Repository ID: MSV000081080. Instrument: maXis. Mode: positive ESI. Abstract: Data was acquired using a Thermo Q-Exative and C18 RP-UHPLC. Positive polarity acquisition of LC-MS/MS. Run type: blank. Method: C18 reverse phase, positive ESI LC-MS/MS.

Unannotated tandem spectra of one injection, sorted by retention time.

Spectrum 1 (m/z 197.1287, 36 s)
mz,intensity
84.9590,25
106.9961,21
110.0579,13
120.9528,21
134.9477,15
138.0882,16
138.9549,54
140.9641,14
154.0733,27
156.9691,62
157.9572,14
158.9686,19
166.9566,14
172.9666,15
174.9786,100
175.9713,16
176.9787,22
192.9847,18

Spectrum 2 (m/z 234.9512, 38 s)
mz,intensity
99.9881,11
104.9992,12
107.9304,13
116.9296,13
130.0701,14
143.8888,11
150.9557,11
168.9760,10
170.9617,12
175.9678,10
178.9178,11
181.9218,10
185.9335,10
193.0206,13
198.9293,28
199.9302,19
216.9426,18
234.9506,100

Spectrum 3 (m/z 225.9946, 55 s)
mz,intensity
98.9627,12
102.0542,12
104.9555,19
109.1006,11
120.9530,27
136.9492,11
137.0974,12
138.9651,39
140.9783,15
142.0205,13
154.9385,11
156.9742,48
166.9613,18
174.9858,100
181.0905,16
184.9692,93
212.8645,12
218.0585,11

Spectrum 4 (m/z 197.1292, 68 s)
mz,intensity
95.0841,10
98.0574,11
120.9526,28
133.0802,12
134.9427,13
136.0551,10
138.9559,19
140.9516,10
141.1429,14
154.0714,26
156.9726,42
158.9723,18
174.9762,100
175.9725,12
176.9789,30
192.9833,18
193.9776,11
194.9958,10

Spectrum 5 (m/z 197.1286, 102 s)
mz,intensity
57.0120,12
98.0570,15
98.9789,14
103.9285,10
116.9318,16
120.9520,30
138.9607,27
141.1358,10
154.0700,15
155.0896,10
156.9676,37
157.9661,13
158.9680,21
174.9750,100
176.9800,31
192.9827,18
195.1200,15
197.1266,13

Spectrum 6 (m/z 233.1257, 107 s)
mz,intensity
91.0567,38
102.9680,39
119.8954,36
132.9632,38
146.0838,36
147.0392,37
163.9749,37
168.9251,62
168.9972,44
173.0711,37
186.9305,71
198.9319,100
199.9300,52
204.9445,48
208.9538,35
210.9573,35
215.0803,36
231.0092,37

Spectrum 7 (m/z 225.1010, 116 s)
mz,intensity
104.9581,21
105.0707,10
120.9555,24
122.9694,13
134.9410,10
138.9636,27
148.9487,15
156.9758,45
172.9641,10
174.9846,100
175.2172,10
175.9829,17
184.9702,47
188.9111,9
192.9988,9
197.8174,9
202.9733,12
218.9432,10

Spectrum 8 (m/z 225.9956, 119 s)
mz,intensity
89.9806,14
97.9985,17
101.9479,11
104.9573,18
138.9642,48
140.9791,19
148.9552,22
155.0897,11
156.9741,51
166.9586,29
170.9646,12
172.9981,11
174.9857,49
176.9181,11
184.9691,100
197.0158,11
201.0601,11
203.1288,11

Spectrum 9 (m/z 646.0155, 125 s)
mz,intensity
181.0223,12
345.8644,12
354.3003,12
359.3812,10
363.8647,10
403.8795,11
452.8253,11
457.2270,12
481.7777,14
488.8154,10
501.7871,11
506.1249,10
507.3764,10
509.8797,12
521.4769,11
522.7579,14
589.1047,10
644.0114,100

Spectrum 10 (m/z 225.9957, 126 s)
mz,intensity
87.9554,15
104.9593,34
105.0341,17
113.0056,15
113.9608,29
120.9509,17
135.0923,13
138.9629,56
148.9467,15
152.9482,14
156.9751,29
166.9587,23
167.0339,13
174.9852,100
175.9892,14
184.9697,75
186.9654,16
192.9971,13

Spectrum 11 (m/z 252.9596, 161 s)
mz,intensity
98.9843,8
118.0891,8
155.0816,9
161.1085,9
168.9818,11
174.9845,10
175.9443,8
195.1188,12
198.9306,16
213.9246,9
216.9384,32
216.9664,11
217.9422,11
232.9382,8
234.9521,100
235.9495,21
236.9476,11
252.9630,11

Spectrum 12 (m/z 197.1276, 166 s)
mz,intensity
91.0530,16
98.0595,39
120.9530,62
122.9501,19
124.1138,35
126.9916,16
134.9456,24
138.9601,100
139.9544,16
142.9842,16
149.1563,16
152.9535,23
156.9700,34
174.9747,99
175.9644,19
176.9818,49
179.9700,17
197.1259,28

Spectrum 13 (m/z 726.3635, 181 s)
mz,intensity
120.0803,91
121.0813,37
129.1019,47
186.0862,100
201.1218,37
209.0925,40
215.1386,96
226.1161,44
229.1177,49
243.1370,58
249.1234,37
258.1076,32
277.1172,40
297.1216,47
315.1309,36
425.7109,32
692.3704,35
692.8818,40

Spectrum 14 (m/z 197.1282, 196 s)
mz,intensity
81.0739,11
98.0603,18
98.0752,14
106.9949,12
124.9788,13
134.9420,23
136.9563,11
137.0727,11
138.9529,30
154.0739,28
154.9445,14
156.9676,43
173.9957,11
174.9745,100
176.9752,15
192.9840,12
194.0053,11
197.1265,19

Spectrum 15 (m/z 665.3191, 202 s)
mz,intensity
86.0960,33
102.0574,16
110.0715,21
156.0774,48
187.0744,13
201.1221,27
215.1398,100
243.1350,99
244.0903,15
245.0751,13
255.1422,35
256.1455,19
302.0964,15
359.1208,34
402.2102,27
452.1421,19
587.2251,13
622.0300,17

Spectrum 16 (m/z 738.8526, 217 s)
mz,intensity
110.0708,16
120.0800,38
156.0770,35
183.1133,21
187.0711,14
201.1255,26
233.1644,100
234.1686,27
243.1309,27
255.1462,23
261.1583,44
262.1628,18
390.2025,43
391.2029,13
402.2124,21
488.1764,11
569.2192,13
587.2288,11

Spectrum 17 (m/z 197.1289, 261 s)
mz,intensity
84.9150,13
93.0729,13
98.0555,12
117.0737,13
120.9513,13
134.9859,13
135.9577,13
138.9534,57
143.0030,15
145.0093,12
154.0735,26
156.9644,30
158.9668,11
159.0811,11
174.9755,100
175.9712,18
176.9785,17
189.0094,14

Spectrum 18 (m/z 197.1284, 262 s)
mz,intensity
84.9598,10
89.0156,11
96.9815,10
112.0221,10
134.0957,11
134.9419,18
136.9236,11
138.9526,20
140.9847,10
150.9826,11
154.0723,19
156.9617,36
158.9731,19
170.9644,15
174.9725,100
179.9697,11
192.9827,27
194.9089,12

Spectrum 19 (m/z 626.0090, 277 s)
mz,intensity
45.9339,8
129.1026,11
143.1171,12
181.0996,8
182.9718,7
186.1234,8
245.9366,9
331.9504,11
361.8458,8
430.2607,7
475.9998,9
525.0231,8
541.0067,14
559.0166,11
622.0294,26
623.0302,100
623.1964,9
624.0278,65

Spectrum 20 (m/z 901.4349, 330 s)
mz,intensity
86.0949,27
102.0534,17
120.0786,100
129.1001,40
136.0761,51
154.1033,20
157.0964,19
159.0560,27
213.0900,22
229.1283,17
231.1174,17
241.0889,17
242.1872,19
314.1440,21
343.1630,17
380.1281,24
473.2454,19
652.7020,18

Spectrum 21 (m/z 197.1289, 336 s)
mz,intensity
98.9760,10
102.9238,11
112.0208,9
131.9794,8
134.0828,8
134.9467,8
137.0285,9
138.9538,39
139.9528,11
141.1410,8
149.1125,9
153.0665,9
154.0724,18
156.9608,20
157.0691,9
170.9629,16
174.9724,100
178.9526,16

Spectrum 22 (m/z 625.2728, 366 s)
mz,intensity
129.1048,4
155.0098,14
299.2579,43
300.2592,12
393.9754,13
394.9771,4
413.9759,4
455.9897,5
457.9741,4
475.9940,4
477.9900,14
540.0057,21
541.0165,9
558.0174,7
559.0115,4
622.0295,100
623.0328,41
623.1168,4

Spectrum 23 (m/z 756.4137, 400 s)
mz,intensity
86.0951,57
129.1023,56
173.1291,38
176.0376,100
187.1457,34
200.1026,29
201.1242,95
231.0840,31
244.0936,31
247.0771,50
264.1012,35
284.1626,34
286.1407,32
376.2547,33
387.1842,33
426.1625,34
473.1371,29
490.1595,42

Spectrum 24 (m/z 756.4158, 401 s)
mz,intensity
86.0949,41
129.1019,92
161.0919,26
165.0648,27
176.0383,100
199.1829,31
200.1065,36
201.1241,68
229.1162,27
243.1467,34
247.0751,41
264.1014,28
284.1604,30
286.1404,47
375.1345,26
426.1579,42
473.1304,29
490.1583,34

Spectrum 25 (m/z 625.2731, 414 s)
mz,intensity
129.1039,4
155.0094,8
229.0518,6
299.2580,37
300.2610,8
331.9546,9
335.1186,5
393.9705,6
415.9633,4
455.9858,5
457.9849,4
475.9946,8
540.0078,18
541.0051,6
558.0175,12
622.0300,100
622.1051,5
623.0311,38

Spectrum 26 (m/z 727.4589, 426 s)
mz,intensity
147.0803,6
157.1089,7
219.0903,6
258.1403,7
269.0717,7
271.1071,6
323.9979,7
336.1690,6
360.0030,7
402.1591,7
404.8586,6
449.1422,6
462.9362,6
469.8052,7
480.3777,6
563.2549,8
725.6788,6
727.4564,100

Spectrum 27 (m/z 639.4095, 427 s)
mz,intensity
104.0523,4
121.0673,4
155.0121,7
155.0663,4
195.1146,4
198.0832,4
234.9778,5
275.8247,4
300.9252,4
311.2603,8
313.2716,15
320.1307,4
336.1363,5
432.3171,5
442.9174,4
449.0426,4
522.7213,4
639.4069,100

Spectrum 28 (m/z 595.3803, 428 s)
mz,intensity
174.0482,3
239.9443,3
259.1186,3
301.1405,7
314.2334,3
317.2146,3
329.0342,3
331.1869,3
345.9973,3
369.3876,3
393.3575,2
397.2864,3
398.2300,2
417.2074,3
440.1437,3
509.2748,3
582.6469,3
595.3808,100

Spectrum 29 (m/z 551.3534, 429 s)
mz,intensity
120.0785,4
127.0389,4
171.0663,11
185.0836,4
240.9177,4
251.8076,4
288.9189,5
301.1395,7
303.1433,4
339.2204,5
344.1547,5
354.1842,4
371.0555,5
386.9455,4
451.7978,4
494.7933,4
506.8071,5
551.3541,100

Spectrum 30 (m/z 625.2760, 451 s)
mz,intensity
155.0090,6
299.2578,29
300.2618,7
321.2356,6
393.9724,5
395.9544,5
411.9823,6
413.9767,7
475.9901,8
477.9884,7
478.9897,6
540.0040,21
541.0121,7
542.0059,5
558.0156,9
559.0198,7
622.0294,100
623.0314,28

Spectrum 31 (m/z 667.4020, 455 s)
mz,intensity
156.0815,9
188.9713,9
207.9825,9
274.8911,11
322.8789,11
334.9746,10
339.2964,9
385.0432,9
423.1953,13
437.2041,9
515.2466,9
519.1730,9
533.2869,12
555.7285,9
577.1801,15
622.0295,10
665.4271,13
667.4014,100

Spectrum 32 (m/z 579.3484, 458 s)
mz,intensity
111.0404,13
172.0737,12
244.9745,11
275.0791,11
294.9684,12
301.1376,18
302.1460,12
311.2512,12
325.2122,17
325.8758,16
332.1790,11
389.2522,11
399.7311,12
409.0255,12
409.2989,11
470.8315,11
477.1505,12
579.3467,100

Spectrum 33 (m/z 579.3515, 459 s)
mz,intensity
177.0430,7
184.0735,7
194.1301,7
199.1114,6
240.9308,7
264.9852,6
286.0403,6
286.8546,6
302.1417,7
307.9944,8
321.2450,8
372.8690,8
385.3789,7
496.2094,6
520.9140,8
528.9347,7
576.4190,7
579.3478,100

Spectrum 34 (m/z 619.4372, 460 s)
mz,intensity
125.9908,12
168.0657,12
191.9618,14
228.0129,12
269.9416,12
289.9410,22
331.9573,21
345.2029,13
353.9517,11
393.9757,15
455.9883,36
475.9876,36
476.9941,12
477.9906,33
540.0086,100
541.0060,16
558.0190,27
619.4344,68

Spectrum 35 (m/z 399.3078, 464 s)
mz,intensity
115.0841,7
151.1441,7
164.9337,9
191.0376,9
220.1009,8
223.0304,8
226.9007,7
256.9409,8
278.2104,8
296.2924,9
301.2082,9
303.1797,9
309.1994,11
322.8648,9
351.7566,9
377.1946,8
379.3184,14
399.3094,100

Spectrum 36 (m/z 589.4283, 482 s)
mz,intensity
132.9817,10
174.0324,12
197.0046,13
301.1476,11
301.9191,12
302.1471,10
308.9370,12
315.2197,12
321.2484,11
325.2300,12
327.2228,12
330.1927,11
337.1977,12
388.1193,11
438.8225,11
455.1588,10
456.1433,11
589.4276,100

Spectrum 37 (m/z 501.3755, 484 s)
mz,intensity
162.9940,6
199.0862,6
203.0609,6
211.1079,8
222.8910,7
243.0648,9
262.0616,8
301.1393,7
303.2369,7
344.1918,7
355.1953,8
366.2539,7
387.0708,7
411.1432,7
417.2281,7
418.8621,8
457.9330,7
501.3726,100

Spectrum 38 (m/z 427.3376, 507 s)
mz,intensity
145.0668,12
161.0479,12
161.1009,12
177.0534,15
184.0706,11
189.0887,11
195.1117,13
247.1227,11
275.1447,12
301.2127,11
313.1793,12
315.1889,12
324.3266,16
327.1255,12
327.2237,16
362.8449,12
384.2398,12
427.3393,100

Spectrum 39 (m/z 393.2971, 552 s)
mz,intensity
121.0390,7
123.1147,7
149.0234,100
150.0263,19
151.0264,7
155.1021,7
193.0486,7
206.1290,9
271.8705,9
282.1636,7
283.0960,7
303.2403,9
334.1748,7
345.2694,7
391.2100,12
391.2745,16
391.2850,10
393.2975,31

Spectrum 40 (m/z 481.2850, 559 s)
mz,intensity
113.0605,8
133.1055,9
134.0936,9
149.0931,8
178.9924,7
180.0979,8
182.9907,8
184.8866,18
235.0943,8
245.1144,8
279.2723,7
299.9465,7
340.8434,8
343.2354,9
345.2396,12
427.2437,8
479.2398,12
481.2848,100

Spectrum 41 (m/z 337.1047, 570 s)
mz,intensity
85.1002,71
111.1178,89
112.0860,61
114.0902,84
119.0849,100
131.0834,76
142.1177,91
147.0803,69
147.1172,77
149.0955,70
153.1277,67
178.1662,61
185.1322,85
218.0440,71
218.8696,74
235.1918,84
237.1165,64
295.2106,77

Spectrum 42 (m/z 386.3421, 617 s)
mz,intensity
54.0713,8
90.9791,9
174.0745,7
193.0045,7
197.0857,7
198.9852,8
219.0649,8
221.0062,18
222.1466,7
240.1508,8
250.1700,7
301.1461,9
303.3096,7
341.1557,8
367.2742,7
370.3269,9
384.2814,8
386.3402,100

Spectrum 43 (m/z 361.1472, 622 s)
mz,intensity
101.0686,14
105.0667,12
115.0627,17
158.9599,19
166.0778,14
181.0934,19
200.1535,17
224.9643,12
240.2432,13
256.1416,16
265.1438,12
274.1599,15
307.1821,13
315.1934,13
323.1586,13
359.1626,15
359.2026,19
361.1448,100

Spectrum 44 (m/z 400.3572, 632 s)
mz,intensity
135.0760,7
162.9999,8
172.1424,9
188.1087,7
190.8982,12
233.0728,12
233.1250,10
243.0956,7
243.1266,9
245.9306,8
289.1554,8
291.1974,8
309.1957,9
311.3142,7
352.1816,8
384.3258,8
384.4311,7
400.3574,100

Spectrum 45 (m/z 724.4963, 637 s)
mz,intensity
99.0405,23
117.0916,37
146.0939,23
215.1503,22
221.0065,22
396.2459,22
409.2721,28
424.2914,24
435.2910,26
454.9776,30
496.8355,26
504.3384,30
525.3528,26
526.3694,59
554.3688,33
641.9241,22
699.4487,22
724.4985,100

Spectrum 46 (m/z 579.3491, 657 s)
mz,intensity
174.9965,9
177.9198,12
187.0416,11
191.0761,10
221.0015,11
280.0406,10
303.1159,12
325.0656,11
327.2255,12
328.2217,14
343.2152,10
373.2392,11
404.8631,11
410.2892,10
443.1412,10
494.2544,9
576.4022,11
579.3481,100

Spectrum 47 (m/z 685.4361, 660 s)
mz,intensity
158.9687,10
175.1150,8
186.1300,11
248.8327,8
302.2032,8
312.9410,9
370.7270,9
373.2326,8
409.2635,8
416.8471,9
441.2673,8
448.9678,9
487.8278,10
555.3784,8
627.1617,8
627.4073,9
683.4355,8
685.4343,100

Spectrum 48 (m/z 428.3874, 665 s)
mz,intensity
145.0218,8
179.0993,8
222.0035,8
233.0784,8
259.1928,8
260.1035,9
261.0043,8
265.0797,9
294.2149,8
327.2321,9
329.1839,9
362.8422,8
365.1444,8
384.1553,8
409.3239,8
412.3504,10
416.4211,8
428.3884,100

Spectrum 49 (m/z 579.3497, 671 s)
mz,intensity
114.1263,10
124.0892,11
132.9954,11
139.0418,9
184.9780,9
209.1136,8
245.0334,10
258.9521,8
288.9897,8
295.1526,8
327.1904,8
327.2227,9
330.8432,10
343.2340,16
429.2801,11
532.2910,8
577.3033,9
579.3481,100

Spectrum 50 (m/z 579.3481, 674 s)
mz,intensity
147.0032,10
158.9664,11
173.0739,9
247.8172,12
271.2217,9
309.0279,10
318.2341,9
325.2121,10
327.2301,19
343.2314,9
373.2209,14
374.2213,10
431.2472,11
445.0788,8
465.1460,8
476.3125,8
548.5302,8
579.3488,100

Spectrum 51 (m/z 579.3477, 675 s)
mz,intensity
90.9754,12
158.0176,13
173.1004,12
175.0334,12
189.0509,12
206.9922,16
226.0334,11
227.1136,12
231.0583,11
315.2451,11
327.2242,14
373.2321,22
415.0346,11
417.1635,11
473.1601,11
523.8910,10
575.4199,16
579.3557,100

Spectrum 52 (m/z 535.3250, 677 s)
mz,intensity
158.9644,21
163.1085,15
186.0402,13
231.0282,12
267.7762,13
302.2309,13
320.1492,14
325.2201,24
353.0896,12
355.1696,12
361.8115,15
371.2248,15
383.7463,18
401.1402,15
419.1598,12
426.8833,13
511.2641,12
535.3259,100

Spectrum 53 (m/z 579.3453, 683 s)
mz,intensity
153.0290,10
184.0677,11
214.1132,9
258.9901,9
264.9812,11
301.0453,9
306.0883,9
327.2259,13
343.1847,9
343.2104,9
352.0428,10
373.2363,13
480.0850,9
492.3189,8
511.4776,9
534.3409,9
567.0600,11
579.3484,100

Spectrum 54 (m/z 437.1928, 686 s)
mz,intensity
135.0090,10
162.1372,10
184.8880,11
209.0131,10
231.0941,10
242.2903,11
248.9952,10
260.0667,11
299.1326,11
322.3076,13
325.2317,10
327.2278,11
345.1695,10
347.2483,10
376.2121,11
435.1738,12
435.3254,28
437.1949,100

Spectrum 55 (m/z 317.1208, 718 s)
mz,intensity
94.8982,14
107.0856,11
120.9822,14
144.9809,13
148.9816,16
157.1041,10
175.0385,12
200.1508,11
202.1131,10
225.1464,14
231.1366,10
232.9688,12
253.8593,10
278.1376,14
287.2320,11
315.1459,13
315.1896,24
317.1188,100

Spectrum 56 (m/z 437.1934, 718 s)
mz,intensity
93.0654,8
175.9970,9
179.1070,8
203.0661,8
206.9777,9
219.0376,9
237.8919,8
242.9749,8
255.0618,9
271.0682,10
299.1727,8
301.0393,8
321.1490,9
325.2068,19
327.2267,17
373.2109,8
435.3817,9
437.1921,100

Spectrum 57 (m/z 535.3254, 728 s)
mz,intensity
116.9946,8
140.0422,8
148.9596,7
162.9942,15
173.0530,11
175.0383,9
180.0366,8
190.0111,7
209.9424,8
235.0151,7
241.0507,7
247.9611,8
273.0812,8
292.3009,8
325.2121,8
329.0558,9
401.2586,7
535.3257,100

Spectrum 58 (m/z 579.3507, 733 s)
mz,intensity
174.0088,9
199.2122,9
233.0079,9
245.0427,10
299.2066,10
299.9946,10
327.2290,17
328.2320,11
343.2404,9
345.1989,10
360.7992,12
373.2321,13
376.1503,9
401.7923,9
428.3826,11
445.1164,12
493.2509,9
579.3486,100

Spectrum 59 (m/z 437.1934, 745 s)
mz,intensity
171.1436,12
172.1281,10
174.0373,10
184.9047,10
186.9758,9
200.1192,11
204.0672,10
229.0462,10
241.1184,10
255.0562,12
267.0565,9
303.1495,12
325.2077,12
342.2351,10
389.1492,12
420.3064,9
435.3163,12
437.1896,100

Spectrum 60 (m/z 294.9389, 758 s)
mz,intensity
109.1028,13
115.9625,100
116.9711,14
117.9613,69
118.9644,16
119.9548,26
133.9736,19
153.9851,13
156.9920,13
158.9952,14
171.0832,14
172.0826,22
188.1089,14
202.1046,13
229.9667,13
254.2909,12
255.2834,13
293.2162,20
